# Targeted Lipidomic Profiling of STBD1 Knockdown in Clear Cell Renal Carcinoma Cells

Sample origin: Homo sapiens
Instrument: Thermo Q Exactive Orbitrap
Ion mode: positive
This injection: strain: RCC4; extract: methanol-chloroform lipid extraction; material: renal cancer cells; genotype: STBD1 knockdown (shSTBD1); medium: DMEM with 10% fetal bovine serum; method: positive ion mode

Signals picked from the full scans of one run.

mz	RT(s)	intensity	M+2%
730.5149	542	8.3e4	-
862.5531	543	2.0e5	-
810.5012	543	1.9e5	-
625.5203	543	1.4e5	-
1519.1449	543	1.2e5	-
300.1444	543	7.0e4	-
791.2765	543	5.1e4	-
227.1275	543	4.6e4	-
579.5351	545	5.5e5	-
788.5186	545	5.2e5	-
845.5890	545	1.3e5	-
648.4964	545	1.1e5	-
391.2840	545	9.7e4	-
874.5561	545	7.6e4	-
812.5461	545	5.7e4	-
265.2157	545	5.4e4	-
714.5873	546	3.2e5	-
681.5820	546	2.5e5	-
453.2286	546	1.6e5	-
617.5510	546	1.6e5	-
406.3291	546	1.3e5	-
860.5732	546	1.2e5	-
839.5649	546	1.1e5	-
958.6388	546	1.1e5	-
352.1081	546	8.4e4	-
728.5190	546	8.0e4	-
452.3947	546	6.6e4	-
853.5310	546	5.8e4	-
764.5572	548	2.9e5	-
384.3469	548	8.2e4	-
270.2140	548	6.5e4	-
710.5603	550	2.7e5	-
570.5468	550	2.3e5	-
741.5892	550	1.3e5	-
789.8033	550	1.1e5	-
327.2527	550	1.1e5	-
844.6431	550	8.7e4	-
819.5737	550	7.6e4	-
977.5328	550	7.1e4	-
237.1845	550	6.9e4	-
339.3449	550	6.8e4	-
757.5317	550	6.0e4	-
474.2853	550	4.7e4	-
704.5225	551	4.1e5	-
719.6054	551	3.8e5	-
909.5443	551	2.8e5	-
512.4158	551	7.0e4	-
805.5904	551	5.7e4	-
239.1485	551	5.4e4	-
225.1847	551	3.2e4	-
1448.0480	553	3.9e5	-
583.5087	553	2.8e5	-
703.5736	553	2.7e5	-
762.4803	553	1.9e5	-
1589.1042	553	1.9e5	70
502.2928	553	1.9e5	-
696.4946	553	1.8e5	-
361.2735	553	1.7e5	-
767.6284	553	1.5e5	-
1611.0770	553	1.4e5	-
1477.1342	553	1.1e5	-
395.4050	553	1.0e5	-
570.4581	553	7.8e4	-
355.2839	553	7.7e4	-
841.5833	553	7.6e4	-
1518.1005	553	5.7e4	-
756.5897	553	5.1e4	-
760.6271	553	4.9e4	-
302.3051	553	3.6e4	-
413.2660	553	3.3e4	-
768.4964	554	3.7e5	-
820.5826	554	2.8e5	-
1474.0634	554	2.5e5	43
484.2825	554	2.0e5	-
825.6476	554	1.6e5	-
364.2607	554	1.4e5	-
1450.0546	554	1.3e5	-
526.4315	554	1.1e5	-
790.5349	554	1.1e5	-
872.5566	554	9.2e4	-
223.1688	554	6.6e4	-
1442.0954	554	6.5e4	-
1580.0996	554	5.9e4	-
283.1749	554	5.2e4	-
252.2036	554	4.4e4	-
276.1955	554	3.6e4	-
600.4677	554	3.0e4	-
538.5923	556	2.2e5	-
643.5660	556	2.1e5	-
842.6042	556	2.0e5	-
755.5401	556	1.9e5	-
609.5240	556	1.8e5	-
1496.0397	556	1.1e5	-
851.6632	556	1.0e5	-
554.5872	556	9.9e4	-
230.2474	556	9.0e4	-
627.5346	556	5.4e4	-
228.1955	556	4.7e4	-
311.2214	556	4.3e4	-
250.9875	556	4.2e4	-
